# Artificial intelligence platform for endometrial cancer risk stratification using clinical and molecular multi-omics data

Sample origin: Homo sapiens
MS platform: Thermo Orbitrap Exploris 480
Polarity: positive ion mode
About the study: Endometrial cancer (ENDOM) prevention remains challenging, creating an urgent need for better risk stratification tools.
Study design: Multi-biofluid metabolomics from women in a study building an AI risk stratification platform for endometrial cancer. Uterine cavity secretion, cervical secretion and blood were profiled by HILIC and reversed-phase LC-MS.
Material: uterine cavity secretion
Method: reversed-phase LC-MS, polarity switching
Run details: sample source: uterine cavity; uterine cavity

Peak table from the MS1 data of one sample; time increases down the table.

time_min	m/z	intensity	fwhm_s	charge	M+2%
3.41	79.018	5.6e6	8	-	-
3.41	130.159	3.9e6	5	1	-
3.41	152.057	3.3e6	7	1	-
3.41	306.081	2.2e6	5	-	-
3.41	153.979	2.0e6	105	-	-
3.41	124.024	2.0e6	98	-	-
3.41	666.132	1.1e6	7	1	-
3.41	664.116	1.1e6	11	1	-
3.41	284.099	9.3e5	8	-	-
3.42	123.055	2.3e6	7	-	-
3.42	512.738	1.4e6	4	-	-
3.43	511.986	4.7e6	3	2	-
3.43	512.236	4.6e6	3	-	-
3.43	682.311	3.0e6	3	3	-
3.43	635.101	1.5e6	4	1	-
3.44	277.126	2.7e6	7	1	-
3.46	227.079	9.4e6	5	1	-
3.46	146.060	7.7e6	5	1	-
3.46	170.060	2.6e6	5	1	-
3.46	144.081	2.4e6	5	-	-
3.46	159.092	2.2e6	4	1	-
3.46	249.061	2.1e6	5	1	-
3.46	303.065	1.7e6	5	-	-
3.46	319.038	1.4e6	6	1	-
3.46	118.065	1.4e6	5	-	-
3.46	132.081	1.1e6	4	-	-
3.46	287.088	8.7e5	7	-	-
3.46	259.116	8.3e5	8	-	-
3.47	74.060	1.7e6	7	-	-
3.48	242.100	1.1e7	4	1	-
3.48	586.338	9.7e6	3	2	-
3.48	391.228	9.6e6	3	3	-
3.48	365.211	5.4e6	3	2	-
3.48	729.414	1.5e6	3	1	-
3.48	87.004	1.2e6	38	-	-
3.48	394.212	1.2e6	3	3	-
3.48	480.261	1.1e6	3	2	-
3.48	517.261	9.4e5	3	-	-
3.48	536.804	9.0e5	3	2	-
3.48	258.074	8.7e5	4	-	-
